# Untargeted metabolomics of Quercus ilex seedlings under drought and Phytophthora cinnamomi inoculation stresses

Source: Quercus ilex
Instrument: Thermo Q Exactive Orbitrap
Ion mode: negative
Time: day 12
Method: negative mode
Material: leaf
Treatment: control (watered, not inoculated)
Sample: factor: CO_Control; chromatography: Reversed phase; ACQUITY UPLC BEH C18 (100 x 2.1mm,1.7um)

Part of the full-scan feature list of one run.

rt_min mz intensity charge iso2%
7.00 489.268 2.1e6 1 -
7.00 495.164 1.9e6 1 -
7.00 549.216 1.6e6 1 -
7.00 535.203 1.3e6 - -
7.00 589.248 1.0e6 1 -
7.01 499.182 5.7e6 1 -
7.01 459.187 3.1e6 1 -
7.01 497.166 2.8e6 - -
7.01 587.234 2.3e6 1 -
7.01 575.270 2.1e6 1 -
7.01 439.291 1.6e6 1 -
7.01 293.088 1.5e6 - -
7.01 333.109 1.4e6 1 -
7.01 538.237 1.3e6 - -
7.01 491.284 5.7e6 1 5
7.01 711.396 1.3e6 1 -
7.02 939.642 2.3e6 1 46
7.02 424.300 1.2e6 - -
7.02 1001.642 9.5e5 1 27
7.02 461.203 6.7e6 1 -
7.02 567.244 2.5e6 1 -
7.02 559.179 2.0e6 1 -
7.02 1017.658 1.7e6 1 21
7.02 567.266 1.5e6 1 -
7.02 1035.616 1.3e6 1 -
7.03 479.192 3.3e6 1 -
7.03 541.192 2.1e6 1 -
7.03 659.197 1.5e6 1 -
7.03 521.224 1.2e6 1 -
7.03 113.989 7.4e6 - -
7.04 567.171 1.1e6 1 -
7.04 405.213 1.0e6 1 -
7.04 130.944 4.2e6 - -
7.04 569.354 3.1e6 1 -
7.04 809.302 2.1e6 1 16
7.04 513.197 1.9e6 1 -
7.04 637.342 1.5e6 1 -
7.04 545.221 9.7e5 1 -
7.05 423.296 4.7e6 - -
7.05 491.213 4.0e6 1 -
7.05 559.200 1.6e6 1 -
7.05 433.208 1.0e6 1 -
7.05 591.226 1.7e6 1 -
7.06 523.239 7.7e6 1 5
7.06 251.090 5.6e6 1 -
7.06 657.312 1.3e6 - -
7.06 509.242 1.1e6 1 106
7.06 489.198 9.5e5 - -
7.06 91.004 5.5e6 - -
7.06 653.151 3.7e6 1 9
7.06 319.077 2.6e6 - -
7.07 435.223 3.3e6 1 -
7.07 637.247 2.1e6 1 -
7.07 495.208 9.8e5 1 -
7.07 667.237 8.8e5 1 -
7.08 495.151 2.9e6 1 -
7.08 531.114 2.5e6 1 -
7.08 473.202 2.3e6 1 -
7.08 429.176 1.9e6 1 -
7.08 503.211 1.8e6 - -
7.08 475.219 1.4e6 1 -
7.08 487.218 1.4e6 1 -
7.08 579.148 1.7e6 1 -
7.09 549.158 5.0e6 1 5
7.09 223.134 2.0e6 1 -
7.09 617.146 1.2e6 1 -
7.10 445.169 5.6e6 1 5
7.10 955.381 2.2e6 1 20
7.10 591.138 2.1e6 1 -
7.10 89.024 1.5e6 - -
7.10 536.198 1.4e6 - -
7.10 639.167 1.1e6 - -
7.10 741.333 8.8e5 1 -
7.11 571.179 6.4e6 1 -
7.11 509.179 5.1e6 1 31
7.11 623.140 4.0e6 1 11
7.11 441.191 1.9e6 1 -
7.11 497.201 1.1e6 1 -
7.11 737.133 8.8e5 1 -
7.11 445.244 9.4e6 1 5
7.11 605.154 5.4e6 1 12
7.11 513.231 3.6e6 1 -
7.11 583.166 2.0e6 1 -
7.11 273.077 1.7e6 1 -
7.12 559.218 2.3e6 1 11
7.12 497.166 2.2e6 1 -
7.12 655.183 1.4e6 - -
7.12 705.276 1.1e6 1 -
7.13 435.093 3.1e6 1 -
7.13 563.143 1.8e6 1 21
7.13 467.169 1.6e6 1 30
7.13 619.260 1.3e6 1 -
7.13 613.173 9.3e5 1 -
7.13 485.166 9.5e6 1 5
7.13 643.166 7.0e6 1 9
7.13 431.192 5.4e6 1 -
7.13 529.169 3.3e6 1 -
7.13 511.218 1.8e6 1 -
7.13 243.160 1.4e6 - -
7.13 597.255 1.3e6 1 -
7.14 452.167 2.8e6 1 -
7.14 405.176 1.4e6 1 -
7.15 593.130 7.8e6 1 8
7.15 603.266 1.2e6 1 -
7.15 567.135 7.1e6 1 6
7.15 463.255 1.7e6 - -
7.15 613.286 1.6e6 1 -
7.15 455.213 8.5e5 - -
7.16 113.989 7.2e6 - -
7.16 537.198 1.0e6 1 -
7.16 521.331 9.7e5 1 -
7.16 567.338 7.1e6 1 -
7.16 635.326 3.1e6 1 -
7.17 543.208 3.3e6 1 -
7.17 809.302 1.8e6 1 17
7.17 573.218 1.4e6 1 -
7.17 236.096 1.4e6 - -
7.17 611.195 1.2e6 1 -
7.17 481.229 9.4e5 1 -
7.18 487.216 1.5e6 1 -
7.18 411.166 1.2e6 1 -
7.18 591.227 3.1e6 1 7
7.18 419.228 3.1e6 1 -
7.19 445.207 3.2e6 1 -
7.19 627.265 1.5e6 - -
7.19 577.159 1.1e6 1 -
7.19 569.223 1.0e6 1 -
7.20 543.185 2.0e6 1 -
7.20 201.113 1.2e6 - -
7.20 609.125 1.7e6 1 11
7.21 377.181 5.4e6 1 3
7.21 657.237 1.7e6 1 -
7.21 445.169 1.6e6 1 -
7.21 589.250 5.9e6 1 8
7.21 503.213 2.2e6 1 -
7.21 496.209 8.8e5 - -
7.21 473.202 8.8e5 1 -
7.22 603.190 3.2e6 1 7
7.22 489.197 8.8e5 1 -
7.22 477.234 2.4e6 1 -
7.22 425.122 1.9e6 1 -
7.22 165.092 1.0e6 - -
7.22 587.174 9.3e5 1 -
7.23 795.287 2.0e6 1 15
7.23 327.145 9.1e5 - -
7.23 130.944 9.2e6 - -
7.23 363.121 2.0e6 1 31
7.23 643.166 1.6e6 1 15
7.23 223.134 1.1e6 - -
7.24 495.245 8.5e5 - -
7.24 545.222 3.5e6 1 -
7.24 525.233 2.5e6 1 -
7.24 725.223 2.0e6 1 12
7.25 174.956 8.1e6 - -
7.25 471.150 2.7e6 1 -
7.25 475.218 2.2e6 1 -
7.25 505.171 2.0e6 1 -
7.25 531.114 1.1e6 1 -
7.25 603.265 1.1e6 1 -
7.25 521.224 9.5e6 1 -
7.25 589.212 2.5e6 1 -
7.25 611.270 2.2e6 1 -
7.25 533.260 1.2e6 1 -
7.26 505.229 3.0e6 1 -
7.26 441.191 2.3e6 1 -
7.26 407.301 1.5e6 1 -
7.26 743.180 1.1e6 1 -
7.26 595.239 2.5e6 1 -
7.26 545.200 1.5e6 1 -
7.27 561.216 8.0e6 1 5
7.27 483.201 9.4e5 1 40
7.27 705.276 9.3e5 1 -
7.27 635.326 2.8e6 1 -
7.27 497.166 2.8e6 1 -
7.27 535.276 1.0e6 1 -
7.27 579.175 9.5e5 1 -
7.27 549.234 9.4e5 1 -
7.27 511.239 9.0e5 1 -
7.28 565.249 6.4e6 1 -
7.28 633.237 1.6e6 1 -
7.28 707.122 1.5e6 1 -
7.28 411.166 9.0e5 1 -
7.29 521.202 2.6e6 1 -
7.29 639.135 1.6e6 1 -
7.29 599.234 1.1e6 - -
7.30 549.255 1.2e6 1 -
7.30 491.284 2.9e6 1 -
7.30 423.296 2.6e6 1 -
7.30 415.197 1.5e6 1 -
7.30 266.919 1.0e6 - -
7.31 445.244 7.1e6 1 4
7.31 513.231 2.3e6 1 -
7.31 520.909 2.3e6 1 -
7.31 553.229 1.0e6 1 -
7.31 232.944 1.6e6 - -
7.31 573.255 1.2e6 1 -
7.31 515.213 1.0e6 1 -
7.32 113.989 8.4e6 - -
7.32 91.004 4.9e6 - -
7.32 115.921 2.8e6 - -
7.32 257.082 3.6e6 1 -
7.32 371.074 3.2e6 1 -
7.33 651.135 2.0e6 1 -
7.33 623.140 2.0e6 1 -
7.33 243.160 2.0e6 - -
7.34 625.286 7.6e6 1 -
7.34 215.010 6.2e6 - -
7.34 373.150 4.2e6 1 -
7.34 627.166 1.8e6 1 -
7.35 174.956 9.3e6 - -
7.35 663.263 3.6e6 1 -
7.35 441.138 1.8e6 1 -
7.35 693.249 1.0e6 1 -
7.35 643.183 3.3e6 1 -
7.35 112.989 2.8e6 - -
7.35 524.198 2.1e6 1 -
7.35 573.185 1.3e6 - -
7.35 481.170 1.2e6 - -
7.35 551.270 1.2e6 1 -
7.35 167.108 1.1e6 - -
7.36 497.180 8.4e6 1 -
7.36 461.203 5.5e6 1 -
7.36 579.138 3.4e6 1 11
7.36 611.270 2.3e6 1 -
7.36 535.219 1.2e6 1 -
7.36 126.804 8.9e5 - -
7.36 593.154 6.5e6 1 10
7.36 91.004 4.5e6 - -
7.36 969.418 2.2e6 1 25
7.36 505.208 1.9e6 1 -
7.36 473.273 1.7e6 1 -
7.36 339.093 1.0e6 - -
7.36 463.219 8.8e5 - -
7.37 565.192 8.8e5 1 -
7.37 627.301 1.3e6 1 -
7.38 483.187 5.3e6 1 -
7.38 405.285 4.4e6 1 -
7.38 535.202 4.0e6 1 17
7.38 523.218 1.9e6 1 -
7.38 597.291 9.3e6 1 8
7.38 577.159 3.6e6 1 9
7.38 481.185 2.4e6 1 -
7.38 563.143 1.1e6 1 -
7.38 479.213 8.9e5 1 -
7.39 445.207 8.5e6 1 4
7.39 577.250 3.3e6 1 7
7.39 185.118 1.4e6 - -
7.39 665.279 1.3e6 1 -
7.39 627.188 1.2e6 1 -
7.39 551.213 8.7e5 1 -
7.39 543.184 3.8e6 1 -
7.39 469.229 1.6e6 1 -
7.40 489.234 2.5e6 - -
7.41 635.326 3.0e6 1 -
7.41 621.216 1.1e6 1 -
7.41 599.213 6.1e6 1 8
7.41 569.223 4.0e6 1 8
7.41 527.249 3.0e6 1 -
7.41 333.137 2.3e6 1 -
7.41 535.276 2.3e6 1 -
7.41 499.255 1.0e6 1 -
7.41 645.218 9.1e5 1 -
7.42 568.341 1.4e6 - -
7.42 633.237 1.1e6 1 -
7.42 691.296 1.0e6 - -
7.42 415.161 8.8e5 1 -
7.42 91.004 4.6e6 - -
7.42 565.249 3.6e6 1 -
7.43 613.286 3.9e6 1 -
7.43 233.085 3.2e6 1 -
7.43 149.045 9.1e5 - -
7.44 461.203 8.5e6 1 4
7.44 593.154 5.6e6 1 12
7.44 579.139 2.6e6 1 -
7.44 524.198 1.6e6 - -
7.44 498.183 1.5e6 - -
7.44 969.419 1.0e6 1 -
7.44 447.222 9.5e6 1 5
7.44 579.174 4.8e6 1 9
7.44 545.200 4.8e6 1 7
7.44 293.088 4.0e6 1 -
7.44 507.169 1.5e6 1 -
7.44 565.160 1.3e6 1 26
7.45 481.171 5.3e6 1 -
7.45 629.205 1.0e6 1 -
7.45 573.185 8.4e5 1 -
7.45 483.200 3.2e6 1 33
7.45 731.349 1.3e6 1 -
7.45 199.134 1.0e6 - -
7.45 489.268 9.2e5 1 -
7.46 113.989 8.0e6 - -
7.46 405.285 4.4e6 1 -
7.46 367.116 1.3e6 - -
7.46 643.279 1.0e6 1 -
7.46 717.369 8.8e5 1 -
7.46 613.189 8.4e5 - -
7.46 617.317 7.4e6 1 7
7.46 647.328 7.1e6 1 10
7.46 633.349 5.6e6 1 7
7.46 627.170 4.3e6 1 10
7.46 255.160 2.0e6 1 -
7.47 473.273 1.4e6 - -
7.47 101.024 1.1e6 - -
7.47 373.150 4.2e6 1 -
7.47 551.249 3.7e6 1 -
7.47 291.121 3.4e6 1 -
7.47 441.137 1.8e6 1 -
7.47 631.203 1.4e6 1 -
7.47 685.380 1.3e6 1 -
7.47 581.260 1.2e6 1 -
7.47 709.474 8.6e5 1 -
7.48 513.231 3.9e6 1 -
7.48 657.181 2.2e6 1 -
7.48 537.234 1.7e6 1 -
7.48 585.364 1.3e6 1 -
7.48 371.244 1.0e6 - -
7.48 321.093 8.1e6 1 -
7.48 393.226 2.4e6 1 -
7.48 283.095 1.9e6 1 -
7.48 305.077 1.9e6 - -
7.48 315.076 1.5e6 1 -
7.48 389.080 1.1e6 - -
7.49 569.354 8.3e6 1 7
7.49 565.250 5.0e6 1 -
7.49 509.239 3.8e6 1 -
7.49 637.341 3.5e6 1 -
7.49 623.232 1.5e6 1 -
7.49 555.244 1.3e6 1 -
7.49 633.237 1.3e6 1 -
7.49 611.307 1.2e6 1 -
7.49 661.344 1.0e6 1 -
7.49 655.333 6.1e6 1 10
7.49 479.156 4.3e6 1 -
7.49 589.211 4.1e6 - -
7.49 665.302 1.2e6 1 -
7.50 593.130 3.7e6 1 7
7.51 539.213 1.0e6 1 -
7.52 228.160 1.1e6 - -
7.52 553.265 1.0e6 1 -
7.53 559.276 7.9e6 - -
7.53 627.263 2.3e6 1 -
7.55 645.274 1.8e6 1 -
7.55 590.214 1.1e6 1 -
7.55 577.286 8.1e6 1 8
7.55 560.279 2.5e6 - -
7.55 267.124 2.3e6 - -
7.55 573.195 8.4e5 1 -
7.56 459.223 2.3e6 1 -
7.56 611.307 1.9e6 1 -
7.56 89.024 1.5e6 - -
7.56 527.211 1.0e6 1 -
7.56 547.239 9.7e5 1 -
7.56 565.322 1.0e6 1 -
7.57 573.216 5.0e6 1 7
7.57 483.223 2.6e6 1 -
7.57 749.133 2.4e6 1 14
7.57 539.250 2.0e6 1 -
7.57 795.287 1.8e6 1 14
7.57 557.200 1.3e6 1 -
7.57 569.260 1.4e6 1 -
7.57 567.242 1.2e6 - -
7.58 91.004 4.6e6 - -
7.58 443.228 1.0e6 1 -
7.59 613.192 7.0e6 1 10
7.59 513.231 1.4e6 1 -
7.59 755.161 9.4e5 - -
7.59 315.181 8.5e5 1 -
7.59 113.989 8.2e6 - -
7.59 225.113 3.5e6 1 -
7.59 461.239 2.4e6 1 -
7.59 447.223 1.7e6 - -
7.60 569.354 8.1e6 1 7
7.60 667.222 1.7e6 1 -
7.60 523.347 1.4e6 1 -
7.60 599.234 8.3e6 1 -
7.60 637.341 3.2e6 1 8
7.61 561.216 5.0e6 1 7
7.61 527.249 4.0e6 1 -
7.61 529.226 1.1e6 1 -
7.61 675.229 1.1e6 1 -
7.61 575.232 9.7e5 1 -
7.61 545.200 9.0e5 1 -
7.62 507.245 5.2e6 1 -
7.62 359.171 1.9e6 1 -
7.62 619.333 1.4e6 1 -
7.62 643.202 1.3e6 1 -
7.62 529.266 8.9e5 1 -
7.62 685.380 1.9e6 1 -
7.62 471.187 1.3e6 1 -
7.63 617.317 8.1e6 1 -
7.63 635.326 1.3e6 - -
7.63 267.124 3.0e6 1 -
7.63 461.203 2.2e6 1 -
7.64 469.229 1.2e6 1 -
7.64 685.305 9.6e5 - -
7.64 567.338 3.0e6 1 -
7.65 164.957 6.5e6 - -
7.65 445.244 4.7e6 1 -
7.65 567.208 2.7e6 1 -
7.65 385.150 1.1e6 1 -
